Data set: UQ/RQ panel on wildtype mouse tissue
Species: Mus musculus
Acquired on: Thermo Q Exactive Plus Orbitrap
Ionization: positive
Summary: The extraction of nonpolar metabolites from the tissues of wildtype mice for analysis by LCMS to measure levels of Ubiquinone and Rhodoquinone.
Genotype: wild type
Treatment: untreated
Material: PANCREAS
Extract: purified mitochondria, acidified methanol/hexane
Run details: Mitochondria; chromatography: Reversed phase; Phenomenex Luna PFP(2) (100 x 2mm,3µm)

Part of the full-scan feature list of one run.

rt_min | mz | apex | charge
0.07 | 839.534 | 2.7e5 | -
0.08 | 759.595 | 2.5e5 | -
0.12 | 759.596 | 2.5e5 | -
0.23 | 759.593 | 2.6e5 | -
0.28 | 759.590 | 2.7e5 | -
0.31 | 759.591 | 2.6e5 | -
0.44 | 791.575 | 3.5e5 | -
0.45 | 839.623 | 1.5e5 | -
0.45 | 860.494 | 1.2e5 | -
0.46 | 856.587 | 2.1e5 | -
0.47 | 794.583 | 1.1e5 | -
0.47 | 926.757 | 3.3e5 | 1
0.47 | 874.725 | 1.9e5 | 1
0.47 | 749.600 | 1.3e5 | -
0.47 | 816.682 | 1.1e5 | -
0.48 | 788.617 | 2.1e7 | 1
0.48 | 834.602 | 5.5e6 | 1
0.48 | 810.600 | 3.5e6 | 1
0.48 | 900.740 | 9.9e5 | 1
0.48 | 764.609 | 9.5e5 | 1
0.48 | 785.588 | 8.5e5 | -
0.48 | 812.624 | 6.6e5 | -
0.48 | 814.648 | 5.2e5 | -
0.48 | 791.608 | 5.0e5 | -
0.48 | 839.631 | 3.0e5 | -
0.48 | 815.703 | 2.6e5 | -
0.48 | 737.580 | 2.2e5 | 1
0.48 | 734.670 | 1.4e5 | -
0.48 | 833.587 | 1.4e5 | -
0.48 | 760.873 | 1.3e5 | 1
0.48 | 759.583 | 5.4e5 | -
0.48 | 788.916 | 1.4e5 | 1
0.48 | 788.854 | 1.3e5 | 1
0.48 | 981.690 | 2.0e5 | 1
0.48 | 955.679 | 1.3e5 | 1
0.48 | 857.585 | 1.2e5 | -
0.49 | 814.665 | 2.5e5 | -
0.49 | 791.573 | 3.6e5 | -
0.50 | 839.553 | 2.8e5 | -
0.50 | 885.550 | 1.3e5 | -
0.50 | 812.550 | 3.4e5 | -
0.51 | 737.286 | 2.1e5 | 1
0.51 | 998.686 | 1.5e5 | 1
0.51 | 972.667 | 1.4e5 | 1
0.52 | 839.536 | 3.1e5 | -
0.53 | 814.676 | 1.5e5 | -
0.61 | 860.503 | 1.6e5 | -
0.62 | 790.565 | 6.8e5 | -
0.62 | 791.549 | 3.8e5 | -
0.62 | 812.545 | 3.6e5 | -
0.62 | 890.441 | 1.3e5 | -
0.64 | 781.593 | 3.6e5 | -
0.65 | 941.482 | 1.2e5 | -
0.66 | 780.589 | 6.9e5 | -
0.67 | 759.596 | 2.5e5 | -
0.68 | 793.564 | 1.2e5 | -
0.70 | 814.674 | 1.7e5 | -
0.70 | 733.564 | 1.3e5 | -
0.71 | 814.672 | 1.9e5 | -
0.72 | 813.676 | 1.7e5 | -
0.73 | 902.568 | 1.7e5 | -
0.73 | 874.486 | 1.5e5 | -
0.73 | 906.610 | 2.9e5 | -
0.73 | 925.512 | 1.5e5 | -
0.74 | 799.538 | 1.2e5 | -
0.74 | 826.574 | 2.5e5 | 1
0.75 | 798.535 | 2.3e5 | -
0.75 | 874.489 | 1.8e5 | -
0.75 | 910.545 | 1.9e5 | -
0.75 | 800.544 | 1.2e5 | -
0.75 | 772.529 | 1.1e5 | -
0.75 | 872.560 | 1.2e5 | -
0.78 | 812.550 | 3.4e5 | -
0.78 | 759.604 | 2.5e5 | -
0.89 | 768.539 | 8.7e5 | 1
0.89 | 797.591 | 1.2e5 | -
0.89 | 751.510 | 2.4e5 | -
0.89 | 752.534 | 1.9e5 | -
0.94 | 664.462 | 1.2e5 | 1
0.97 | 620.437 | 1.2e5 | 1
0.97 | 812.591 | 3.0e5 | -
0.97 | 814.675 | 1.5e5 | -
0.98 | 812.562 | 3.0e5 | -
0.98 | 776.560 | 1.9e5 | -
1.00 | 814.679 | 1.2e5 | -
1.01 | 732.570 | 4.2e5 | -
1.01 | 812.553 | 3.2e5 | -
1.01 | 733.564 | 1.6e5 | -
1.03 | 890.436 | 1.1e5 | -
1.04 | 688.520 | 3.1e5 | 1
1.04 | 791.547 | 3.6e5 | -
1.07 | 644.494 | 4.7e5 | 1
1.10 | 601.468 | 1.7e5 | 1
1.10 | 600.466 | 3.7e5 | -
1.22 | 839.537 | 3.2e5 | -
1.22 | 614.484 | 1.2e5 | 1
1.37 | 812.622 | 5.2e5 | -
1.39 | 716.553 | 1.6e5 | 1
1.42 | 812.595 | 5.1e5 | -
1.44 | 672.526 | 2.0e5 | 1
1.47 | 791.572 | 3.2e5 | -
1.53 | 791.571 | 3.3e5 | -
1.63 | 791.547 | 3.6e5 | -
1.70 | 686.539 | 1.3e5 | -
1.74 | 860.492 | 1.5e5 | -
1.75 | 875.487 | 1.1e5 | -
1.76 | 793.564 | 1.2e5 | -
1.76 | 815.682 | 1.3e5 | -
1.77 | 642.516 | 1.2e5 | 1
1.79 | 790.637 | 1.3e6 | -
1.79 | 844.536 | 1.5e5 | -
1.79 | 818.519 | 1.3e5 | -
1.80 | 791.572 | 3.3e5 | -
1.80 | 813.553 | 1.2e5 | -
1.88 | 791.547 | 3.5e5 | -
1.89 | 791.572 | 3.4e5 | -
1.95 | 815.680 | 1.4e5 | -
1.95 | 815.695 | 1.5e5 | -
1.97 | 813.578 | 1.7e5 | -
1.97 | 760.874 | 1.5e5 | -
1.97 | 835.605 | 2.0e6 | -
1.97 | 790.636 | 1.6e6 | -
1.97 | 759.592 | 2.2e5 | -
1.99 | 860.515 | 1.4e5 | -
1.99 | 839.560 | 2.8e5 | -
1.99 | 860.491 | 1.5e5 | -
1.99 | 760.874 | 1.4e5 | -
2.00 | 813.571 | 1.5e5 | -
2.00 | 815.701 | 1.4e5 | -
2.00 | 793.565 | 1.2e5 | -
2.01 | 815.680 | 1.6e5 | -
2.01 | 860.518 | 1.4e5 | -
2.03 | 790.636 | 1.3e6 | -
2.03 | 839.535 | 3.0e5 | -
2.05 | 813.558 | 1.6e5 | -
2.07 | 759.601 | 2.1e5 | -
2.07 | 815.704 | 1.6e5 | -
2.10 | 860.492 | 1.4e5 | -
2.11 | 839.535 | 3.0e5 | -
2.11 | 815.679 | 1.4e5 | -
2.12 | 813.573 | 1.7e5 | -
2.12 | 860.514 | 1.5e5 | -
2.15 | 759.587 | 2.2e5 | -
2.16 | 776.561 | 1.3e5 | -
2.17 | 791.603 | 3.2e5 | -
2.18 | 766.554 | 1.2e5 | -
2.18 | 790.635 | 1.9e6 | -
2.19 | 806.571 | 3.4e5 | -
2.19 | 749.599 | 1.5e5 | -
2.19 | 834.602 | 3.9e6 | -
2.19 | 826.574 | 2.8e5 | -
2.19 | 734.353 | 1.8e5 | -
2.19 | 807.572 | 1.9e5 | -
2.19 | 603.452 | 1.2e5 | 1
2.19 | 832.581 | 2.7e6 | -
2.19 | 772.512 | 3.7e5 | 1
2.19 | 872.559 | 1.2e5 | 1
2.19 | 824.528 | 1.1e5 | -
2.20 | 810.599 | 1.3e7 | 1
2.20 | 782.566 | 1.1e7 | 1
2.20 | 756.551 | 8.6e6 | 1
2.20 | 856.582 | 1.0e6 | 1
2.20 | 798.537 | 4.8e5 | 1
2.20 | 813.600 | 3.7e5 | -
2.20 | 770.573 | 1.8e5 | 1
2.20 | 922.724 | 1.6e5 | 1
2.20 | 874.720 | 1.2e5 | -
2.20 | 808.585 | 8.5e5 | 1
2.20 | 667.498 | 4.4e5 | 1
2.20 | 791.575 | 3.8e5 | -
2.20 | 776.561 | 1.1e5 | 1
2.20 | 794.584 | 1.1e5 | -
2.20 | 804.559 | 1.6e5 | -
2.20 | 860.620 | 1.7e5 | -
2.20 | 644.483 | 1.2e5 | -
2.20 | 833.585 | 1.4e6 | -
2.20 | 848.557 | 1.8e5 | -
2.21 | 827.578 | 1.3e5 | -
2.21 | 828.565 | 1.5e5 | 1
2.21 | 718.576 | 1.4e5 | 1
2.21 | 760.874 | 1.8e5 | -
2.22 | 839.558 | 2.9e5 | -
2.22 | 815.679 | 1.7e5 | -
2.22 | 776.563 | 1.1e5 | -
2.22 | 927.756 | 1.2e5 | 1
2.23 | 793.564 | 1.3e5 | 1
2.23 | 759.586 | 2.4e5 | -
2.23 | 770.568 | 1.3e5 | 1
2.28 | 790.613 | 1.2e6 | -
2.28 | 768.559 | 1.4e5 | -
2.29 | 759.599 | 1.8e5 | -
2.29 | 759.609 | 1.9e5 | -
2.29 | 839.538 | 3.0e5 | -
2.30 | 791.548 | 3.6e5 | -
2.34 | 791.548 | 3.4e5 | -
2.35 | 813.565 | 1.3e5 | -
2.37 | 815.679 | 1.2e5 | -
2.38 | 813.556 | 1.2e5 | -
2.39 | 760.809 | 1.2e5 | -
2.40 | 860.499 | 1.8e5 | -
